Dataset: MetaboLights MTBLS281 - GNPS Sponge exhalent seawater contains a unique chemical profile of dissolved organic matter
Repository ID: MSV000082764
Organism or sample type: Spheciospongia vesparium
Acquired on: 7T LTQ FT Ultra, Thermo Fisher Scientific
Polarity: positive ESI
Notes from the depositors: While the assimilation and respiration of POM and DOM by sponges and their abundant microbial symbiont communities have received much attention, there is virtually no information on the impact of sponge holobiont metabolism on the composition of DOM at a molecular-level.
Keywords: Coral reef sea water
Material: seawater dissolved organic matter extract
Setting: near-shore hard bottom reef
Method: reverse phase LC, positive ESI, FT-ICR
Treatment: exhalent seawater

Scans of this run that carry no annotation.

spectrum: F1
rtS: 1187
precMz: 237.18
masses: [123.081,125.063,149.195,151.121,161.201,163.142,167.019,173.205,177.146,181.036,191.136,193.185,195.162,201.109,209.244,219.121,220.135,222.235]
heights: [0.06,0.05,0.03,0.06,0.06,0.06,0.33,0.04,0.07,0.06,0.16,0.04,0.08,0.06,0.04,1.00,0.05,0.04]

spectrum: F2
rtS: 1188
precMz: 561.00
masses: [305.158,310.165,345.330,416.149,432.193,433.018,438.414,471.466,496.953,515.000,516.225,525.013,525.550,526.192,541.779,542.459,543.189,543.809]
heights: [0.40,0.04,0.04,0.04,0.03,1.00,0.04,0.04,0.05,0.09,0.12,0.11,0.03,0.07,0.05,0.28,0.16,0.03]

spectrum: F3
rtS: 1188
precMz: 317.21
masses: [162.944,201.240,217.128,219.180,220.939,229.217,233.102,236.108,243.191,253.220,255.036,257.067,271.162,281.117,289.103,299.098,300.019]
heights: [0.04,0.03,0.03,0.06,0.04,0.03,0.07,0.09,0.05,0.06,0.03,0.13,0.24,0.09,0.08,1.00,0.05]

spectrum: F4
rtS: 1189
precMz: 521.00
masses: [374.355,392.949,412.852,457.033,458.182,459.010,460.284,467.066,474.081,475.094,476.282,477.212,484.298,485.082,489.186,502.205,503.150,504.044]
heights: [0.08,0.07,0.08,0.26,0.06,0.06,0.06,0.10,0.08,0.45,0.12,0.13,0.11,0.36,0.07,0.53,1.00,0.11]

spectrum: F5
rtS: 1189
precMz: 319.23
masses: [194.994,229.079,231.030,233.145,241.126,245.020,255.168,259.184,261.166,265.099,273.152,275.188,283.123,291.146,301.121,302.294]
heights: [0.04,0.05,0.04,0.04,0.06,0.05,0.04,0.06,0.06,0.03,0.15,0.04,0.10,0.04,1.00,0.05]

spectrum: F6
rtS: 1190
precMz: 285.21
masses: [213.200,225.138,231.151,239.019,243.097,249.152,257.034,267.021]
heights: [0.03,0.04,0.03,0.07,0.05,0.18,0.09,1.00]

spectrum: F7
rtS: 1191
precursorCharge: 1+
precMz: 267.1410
masses: [153.089,181.064,192.959,207.115,209.158,211.100,221.072,231.182,239.145,249.094,250.051]
heights: [0.18,0.08,0.17,0.06,0.04,0.03,0.58,0.07,0.04,1.00,0.05]

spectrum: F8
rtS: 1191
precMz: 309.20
masses: [207.149,209.059,211.120,222.957,237.199,245.122,247.093,249.126,255.247,263.158,265.255,267.110,273.094,277.152,281.065,290.231,291.123,292.132]
heights: [0.03,0.05,0.03,0.04,0.07,0.05,0.04,0.06,0.04,0.18,0.05,0.04,0.13,0.09,0.10,0.06,1.00,0.06]

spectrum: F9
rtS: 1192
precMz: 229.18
masses: [124.098,126.095,131.034,145.184,159.143,169.079,169.903,173.129,175.206,183.121,184.231,186.967,188.126,193.211,196.158,201.040,211.008,212.174]
heights: [0.03,0.03,0.06,0.04,0.12,0.11,0.05,0.12,0.03,0.09,0.07,0.13,0.07,0.31,0.04,0.27,1.00,0.10]

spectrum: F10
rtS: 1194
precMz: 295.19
masses: [161.092,193.108,195.170,203.046,207.189,211.025,221.009,225.059,235.060,237.237,239.129,249.133,251.210,259.074,267.143,276.278,277.104,278.190]
heights: [0.03,0.03,0.05,0.03,0.03,0.05,0.50,0.05,0.05,0.10,0.38,0.21,0.04,0.08,0.07,0.04,1.00,0.05]

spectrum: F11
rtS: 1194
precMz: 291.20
masses: [122.912,179.164,213.088,214.952,217.122,219.127,226.961,231.136,232.163,235.082,237.007,245.057,247.079,249.106,255.093,259.087,263.083,273.078]
heights: [0.04,0.05,0.05,0.05,0.04,0.03,0.04,0.34,0.03,0.06,0.11,0.13,0.08,0.06,0.08,0.03,0.10,1.00]

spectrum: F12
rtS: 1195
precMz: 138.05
masses: [68.034,93.947,95.981,110.044,120.039,124.113]
heights: [0.06,0.04,1.00,0.17,0.18,0.18]

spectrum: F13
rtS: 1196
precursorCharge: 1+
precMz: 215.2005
masses: [109.073,155.100,173.109,179.083,183.026,197.106,198.187]
heights: [0.03,0.07,0.05,0.11,0.06,1.00,0.04]

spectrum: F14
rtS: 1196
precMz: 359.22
masses: [223.251,242.989,277.346,281.074,294.939,299.163,301.216,303.141,305.272,313.255,314.052,315.241,323.162,332.240,340.233,341.128,342.041,350.065]
heights: [0.09,0.04,0.05,0.12,0.05,0.09,0.07,0.05,0.04,0.10,0.08,0.06,0.20,0.05,0.10,1.00,0.10,0.04]

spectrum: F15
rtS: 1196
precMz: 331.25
masses: [203.106,267.023,271.072,285.202,287.202,295.105,303.204,313.142,314.205]
heights: [0.04,0.03,0.04,0.13,0.07,0.14,0.03,1.00,0.03]

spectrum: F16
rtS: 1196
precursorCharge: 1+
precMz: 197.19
masses: [80.928,82.892,95.083,96.956,109.022,123.023,137.137,141.067,150.932,155.035,169.105,179.072,180.197,182.050,197.189]
heights: [0.06,0.14,0.13,0.09,0.18,0.18,0.07,0.07,0.04,0.11,0.06,1.00,0.05,0.04,0.07]

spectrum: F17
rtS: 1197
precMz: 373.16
masses: [261.023,271.139,295.159,302.925,309.131,310.082,313.136,323.102,327.118,329.318,331.193,337.273,341.188,345.096,354.223,355.064,355.937]
heights: [0.14,0.03,0.05,0.11,0.06,0.04,0.05,0.19,0.09,0.04,0.07,0.10,0.21,0.05,0.23,1.00,0.03]

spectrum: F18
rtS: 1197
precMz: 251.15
masses: [149.177,159.135,161.190,163.057,177.173,179.045,189.133,190.999,193.036,195.211,200.105,201.128,205.016,209.101,215.098,223.104,233.075,233.944]
heights: [0.13,0.06,0.10,0.07,0.08,0.17,0.08,0.65,0.07,0.07,0.09,0.26,0.44,0.13,0.08,0.09,1.00,0.06]

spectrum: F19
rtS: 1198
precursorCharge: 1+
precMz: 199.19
masses: [70.057,73.958,80.920,81.952,93.108,97.027,98.020,111.065,138.857,139.992,142.094,153.061,157.088,158.080,162.965,171.075,181.148,181.932]
heights: [0.08,0.09,0.10,0.10,0.07,0.18,0.08,0.25,0.08,0.20,0.12,0.13,0.38,0.14,0.22,0.48,1.00,0.20]

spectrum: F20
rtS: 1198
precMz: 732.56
masses: [367.222,377.294,402.348,470.036,555.085,597.534,603.923,605.258,606.448,633.231,653.165,654.102,669.473,689.354,696.172,697.101,714.109,715.023]
heights: [0.12,0.09,0.11,0.12,0.28,0.20,0.18,0.16,0.10,0.09,0.46,0.22,0.28,0.17,0.14,0.14,1.00,0.83]

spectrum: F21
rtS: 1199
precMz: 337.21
masses: [215.091,233.153,251.081,265.137,283.154,287.039,291.099,301.147,305.102,319.068]
heights: [0.07,0.09,0.07,0.17,0.53,0.05,0.06,0.10,0.05,1.00]

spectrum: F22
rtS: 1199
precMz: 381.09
masses: [139.131,233.015,241.179,254.976,265.276,281.277,317.318,321.119,322.254,337.138,344.680,345.403,348.251,349.118,353.379,362.202,363.032,372.306]
heights: [0.06,0.04,0.03,0.06,0.04,0.04,0.07,0.05,0.05,0.04,0.05,0.11,0.04,0.06,0.05,0.13,1.00,0.05]

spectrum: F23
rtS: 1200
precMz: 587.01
masses: [265.101,295.231,326.020,362.921,405.778,415.147,459.222,505.058,528.391,533.046,540.836,543.369,550.154,551.035,554.091,554.884,568.188,569.210]
heights: [0.08,0.08,0.08,0.29,0.08,0.09,0.30,0.12,0.11,0.08,0.13,0.16,0.27,0.34,0.11,0.08,1.00,0.74]

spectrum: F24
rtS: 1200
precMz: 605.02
masses: [377.267,381.020,421.140,459.078,477.390,492.190,517.200,524.281,529.254,533.230,541.223,551.320,560.223,561.312,568.413,569.149,586.079,587.121]
heights: [0.16,0.09,0.07,0.10,0.17,0.09,0.07,0.13,0.07,0.07,0.16,0.07,0.18,0.12,0.14,0.42,0.49,1.00]

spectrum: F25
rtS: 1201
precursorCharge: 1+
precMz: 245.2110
masses: [123.960,168.198,184.135,185.198,186.126,187.005,188.032,189.954,200.156,201.141,204.175,204.946,214.044,217.886,219.105,227.951,229.069,231.086]
heights: [0.19,0.11,0.15,0.13,0.67,0.16,0.18,0.15,0.17,0.12,0.33,0.12,0.28,0.37,0.17,1.00,0.25,0.22]

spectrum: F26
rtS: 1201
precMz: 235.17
masses: [122.907,147.095,151.074,165.041,173.189,175.061,177.023,179.024,189.065,191.119,192.025,193.076,203.133,207.118,217.052,217.970]
heights: [0.06,0.03,0.06,0.06,0.03,0.09,0.10,0.41,0.26,0.05,0.05,0.29,0.05,0.17,1.00,0.08]

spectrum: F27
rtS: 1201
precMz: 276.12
masses: [136.048,188.027,190.120,192.017,206.260,230.000,231.112,232.107,233.103,233.865,240.246,243.940,247.094,248.152,257.294,258.015,259.226,261.084]
heights: [0.04,0.04,0.04,0.04,0.03,0.08,0.04,0.06,0.07,0.07,0.14,0.03,0.13,0.11,0.04,1.00,0.07,0.12]

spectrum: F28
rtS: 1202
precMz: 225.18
masses: [95.021,96.938,109.105,119.040,122.910,137.121,151.127,156.948,165.000,166.116,169.056,179.028,183.151,183.969,189.099,197.087,207.202,208.163]
heights: [0.08,0.09,0.10,0.10,0.35,0.05,0.09,0.06,0.06,0.05,0.07,0.11,0.07,0.07,0.28,0.13,1.00,0.11]

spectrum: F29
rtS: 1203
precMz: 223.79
masses: [121.159,148.983,151.085,162.963,164.077,164.914,177.009,178.047,181.127,183.013,187.101,191.200,195.024,196.103,205.076,205.944,207.056,207.855]
heights: [0.08,0.04,0.04,0.34,0.09,0.17,0.39,0.08,0.09,0.07,0.03,0.04,0.11,0.09,1.00,0.37,0.03,0.04]

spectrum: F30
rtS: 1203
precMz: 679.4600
masses: [213.085,279.333,445.008,447.475,470.327,491.078,505.264,551.465,563.361,603.314,615.435,621.428,633.132,633.671,635.973,660.823,661.334,662.352]
heights: [0.09,0.12,0.12,0.08,0.11,0.12,0.19,0.12,0.11,0.11,0.17,0.25,0.14,0.14,0.13,0.32,1.00,0.31]

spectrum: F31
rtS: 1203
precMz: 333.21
masses: [221.140,247.209,253.111,269.131,271.264,273.163,277.003,279.328,287.097,289.146,291.092,297.155,301.195,305.150,312.712,315.079,316.231]
heights: [0.05,0.03,0.03,0.10,0.06,0.08,0.04,0.04,0.25,0.09,0.04,0.24,0.05,0.05,0.04,1.00,0.04]

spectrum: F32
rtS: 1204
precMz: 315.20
masses: [180.994,187.031,188.141,203.085,211.179,219.015,241.182,245.079,251.271,257.099,259.185,269.207,271.271,272.139,273.303,279.106,287.157,297.082]
heights: [0.04,0.04,0.33,0.05,0.06,0.07,0.15,0.07,0.06,0.06,0.11,0.18,0.06,0.07,0.11,0.10,0.08,1.00]

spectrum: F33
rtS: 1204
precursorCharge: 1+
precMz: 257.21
masses: [173.163,183.140,185.065,186.956,197.115,198.988,201.088,203.192,210.996,214.090,215.039,221.141,225.046,229.223,239.066,239.976]
heights: [0.03,0.03,0.03,0.05,0.07,0.04,0.03,0.16,0.12,0.05,0.05,0.41,0.15,0.05,1.00,0.05]

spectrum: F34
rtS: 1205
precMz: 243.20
masses: [111.101,169.003,173.133,189.172,197.146,200.085,201.180,207.199,215.182,225.118,226.029]
heights: [0.04,0.13,0.04,0.14,0.08,0.05,0.07,0.36,0.11,1.00,0.07]

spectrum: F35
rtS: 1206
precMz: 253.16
masses: [121.026,124.986,136.988,147.130,149.028,179.033,181.026,182.962,191.123,193.144,197.032,201.119,203.127,207.078,211.022,221.123,225.198,235.164]
heights: [0.14,0.13,0.09,0.23,0.09,0.27,1.00,0.10,0.15,0.12,0.10,0.13,0.62,0.10,0.09,0.26,0.36,0.85]

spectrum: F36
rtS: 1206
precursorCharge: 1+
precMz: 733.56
masses: [260.064,379.119,457.507,478.465,525.144,530.971,566.431,585.130,631.050,670.317,671.211,672.257,687.086,697.341,701.174,715.204,716.669,721.728]
heights: [0.13,0.14,0.14,0.17,0.16,0.28,0.26,0.27,0.16,0.15,0.38,0.13,0.14,0.40,0.21,1.00,0.39,0.23]

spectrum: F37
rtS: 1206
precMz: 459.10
masses: [205.920,219.268,295.111,313.231,331.315,394.902,396.199,397.163,405.073,412.138,413.028,414.094,415.276,422.108,423.241,427.072,440.213,441.141]
heights: [0.06,0.12,0.05,0.11,0.22,0.09,0.12,0.05,0.05,0.06,0.26,0.33,0.12,0.58,0.45,0.06,1.00,0.93]

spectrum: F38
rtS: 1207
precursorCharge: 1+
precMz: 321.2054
masses: [191.073,195.087,219.099,235.206,257.010,263.054,271.171,275.088,276.192,277.050,279.068,285.177,289.228,293.230,303.075,304.162]
heights: [0.04,0.07,0.04,0.04,0.05,0.05,0.04,0.15,0.04,0.11,0.06,0.12,0.07,0.04,1.00,0.05]

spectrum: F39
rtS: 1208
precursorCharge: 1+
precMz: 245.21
masses: [109.114,147.062,171.093,173.221,175.167,177.068,185.177,199.192,201.162,203.183,207.187,209.070,213.123,217.020,218.191,227.010,227.982,230.208]
heights: [0.04,0.10,0.04,0.07,0.06,0.06,0.09,0.15,0.14,0.23,0.03,0.07,0.04,0.31,0.05,1.00,0.17,0.05]

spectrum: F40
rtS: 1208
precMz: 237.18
masses: [125.062,135.043,152.983,163.058,165.202,177.065,178.166,181.069,187.111,191.137,193.132,195.036,201.163,205.130,209.216,219.061,219.980,221.989]
heights: [0.03,0.04,0.04,0.07,0.04,0.17,0.07,0.08,0.04,0.23,0.08,0.10,0.14,0.04,0.11,1.00,0.07,0.04]

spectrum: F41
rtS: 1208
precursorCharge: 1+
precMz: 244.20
masses: [184.123,186.036,188.119,190.166,200.184,201.014,202.058,208.072,216.151,226.092]
heights: [0.09,0.06,0.10,0.07,0.04,0.05,0.13,0.14,0.08,1.00]

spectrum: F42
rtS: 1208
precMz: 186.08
masses: [97.952,108.918,125.961,126.982,130.121,137.997,139.936,142.059,143.932,158.055,168.010,170.998]
heights: [0.05,0.03,0.30,0.05,0.15,0.05,0.09,0.03,0.25,0.05,1.00,0.06]

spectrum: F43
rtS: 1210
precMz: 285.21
masses: [189.062,203.098,225.217,229.091,235.107,239.165,241.254,242.958,249.095,253.186,257.100,267.056]
heights: [0.03,0.03,0.04,0.11,0.04,0.06,0.06,0.05,0.15,0.05,0.06,1.00]

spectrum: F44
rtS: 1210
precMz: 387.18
masses: [193.066,240.967,251.246,259.108,263.098,267.158,307.350,322.949,326.943,331.145,341.079,343.192,345.092,349.328,351.317,355.119,359.020,369.148]
heights: [0.05,0.07,0.12,0.08,0.04,0.16,0.05,0.08,0.04,0.05,0.10,0.06,0.05,0.09,0.17,0.04,0.04,1.00]

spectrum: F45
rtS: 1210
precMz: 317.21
masses: [161.084,189.072,217.046,219.239,229.181,235.221,236.137,243.147,253.202,255.261,257.245,271.111,272.081,273.083,275.020,281.176,289.168,299.104]
heights: [0.04,0.04,0.04,0.04,0.04,0.12,0.12,0.07,0.06,0.05,0.06,0.32,0.05,0.05,0.07,0.16,0.08,1.00]

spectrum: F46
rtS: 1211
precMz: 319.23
masses: [183.200,191.023,201.058,219.161,231.141,235.143,245.100,259.191,261.174,273.088,275.299,277.248,283.131,291.134,301.144,302.088]
heights: [0.04,0.03,0.03,0.04,0.04,0.06,0.04,0.06,0.05,0.25,0.04,0.03,0.23,0.05,1.00,0.05]

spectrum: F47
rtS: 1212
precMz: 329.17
masses: [173.122,229.199,237.047,245.195,265.110,266.323,269.191,271.210,283.067,284.245,285.232,287.241,293.292,296.952,301.320,311.118]
heights: [0.03,0.04,0.06,0.03,0.10,0.09,0.04,0.04,0.10,0.06,0.06,0.04,0.20,0.04,0.07,1.00]

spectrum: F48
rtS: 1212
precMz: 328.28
masses: [155.098,161.112,162.145,179.932,228.255,244.107,246.048,265.189,282.081,283.021,284.155,287.234,292.224,293.010,295.880,298.006,310.109,311.093]
heights: [0.05,0.07,0.05,0.04,0.04,0.05,0.05,1.00,0.19,0.27,0.07,0.08,0.10,0.09,0.10,0.06,0.89,0.14]

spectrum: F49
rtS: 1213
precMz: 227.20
masses: [143.081,157.074,168.130,171.060,181.142,183.141,185.172,191.092,199.090,209.145]
heights: [0.04,0.08,0.04,0.06,0.03,0.05,0.04,0.30,0.08,1.00]

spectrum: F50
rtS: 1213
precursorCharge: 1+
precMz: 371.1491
masses: [244.119,245.091,246.027,246.908,289.130,311.320,315.264,321.096,325.124,327.367,335.315,339.087,352.258,353.102,354.087,357.097]
heights: [0.04,0.16,0.95,0.03,0.03,0.06,0.04,0.27,0.08,0.03,0.10,1.00,0.16,0.54,0.03,0.05]

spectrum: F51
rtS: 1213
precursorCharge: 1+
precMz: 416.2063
masses: [206.939,246.262,288.238,302.234,334.365,339.066,352.878,354.132,356.369,357.211,358.283,368.089,370.293,371.216,388.437,397.242,398.017,399.125]
heights: [0.11,0.08,0.07,0.07,0.10,0.45,0.15,0.08,0.09,0.33,0.11,0.07,0.16,0.42,0.18,0.38,1.00,0.35]

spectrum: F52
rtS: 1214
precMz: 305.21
masses: [189.149,221.274,241.165,245.155,259.195,263.170,269.158,273.151,277.159,286.201,287.051,288.041,305.208]
heights: [0.04,0.05,0.04,0.04,0.16,0.06,0.11,0.05,0.03,0.04,1.00,0.06,0.11]

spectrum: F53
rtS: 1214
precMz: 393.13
masses: [247.139,265.145,266.327,266.934,267.994,277.107,310.257,319.289,331.347,347.190,348.141,349.288,357.415,358.358,361.064,365.232,374.170,375.073]
heights: [0.06,0.07,0.06,0.06,0.18,0.07,0.05,0.05,0.06,0.13,0.06,0.09,0.10,0.06,0.08,0.09,0.13,1.00]

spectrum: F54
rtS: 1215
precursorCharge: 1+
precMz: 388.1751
masses: [246.124,321.064,339.078,353.106,370.168,370.960]
heights: [0.04,0.04,0.23,0.04,0.15,1.00]

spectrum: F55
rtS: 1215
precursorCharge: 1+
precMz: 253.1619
masses: [147.063,148.074,149.926,153.005,161.115,164.205,180.009,181.160,182.048,196.097,197.026,198.064,202.186,203.216,204.155,235.225,236.051,237.110]
heights: [0.23,0.30,0.20,0.18,0.19,0.21,0.16,0.25,0.27,0.16,0.16,0.16,0.22,0.29,0.84,0.19,1.00,0.40]

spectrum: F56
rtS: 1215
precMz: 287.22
masses: [149.095,199.214,213.027,217.195,223.211,225.144,227.148,229.204,231.139,241.106,243.246,245.197,251.278,255.212,259.221,269.184,270.102]
heights: [0.08,0.04,0.05,0.03,0.07,0.06,0.08,0.04,0.08,0.22,0.03,0.08,0.09,0.03,0.05,1.00,0.06]

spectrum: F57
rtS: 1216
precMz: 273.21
masses: [158.915,167.199,187.103,199.157,213.148,214.089,215.014,217.218,223.207,227.181,229.271,230.152,231.130,236.856,241.006,245.104,255.063,256.278]
heights: [0.03,0.05,0.04,0.06,0.18,0.07,0.10,0.05,0.04,0.19,0.05,0.04,0.09,0.05,0.03,0.09,1.00,0.05]

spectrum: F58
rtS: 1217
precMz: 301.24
masses: [173.074,215.189,227.183,241.171,251.234,255.111,259.172,265.262,269.122,273.150,283.168]
heights: [0.04,0.03,0.04,0.05,0.09,0.23,0.03,0.09,1.00,0.06,0.84]

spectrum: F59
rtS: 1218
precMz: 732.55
masses: [450.285,489.183,503.478,507.233,564.639,573.486,622.238,627.017,656.131,660.086,687.588,696.309,696.817,700.204,701.587,713.140,714.075,714.919]
heights: [0.17,0.37,0.26,0.24,0.28,0.35,0.25,0.22,0.30,0.17,0.19,0.39,0.24,0.18,0.26,0.27,0.95,1.00]

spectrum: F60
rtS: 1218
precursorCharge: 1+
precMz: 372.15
masses: [214.124,245.137,246.107,247.097,257.058,309.278,311.218,318.159,322.055,326.106,327.219,333.348,335.107,339.045,340.082,353.061,354.148,355.112]
heights: [0.07,0.09,1.00,0.66,0.06,0.06,0.07,0.07,0.18,0.08,0.24,0.06,0.14,0.60,0.91,0.40,0.38,0.12]
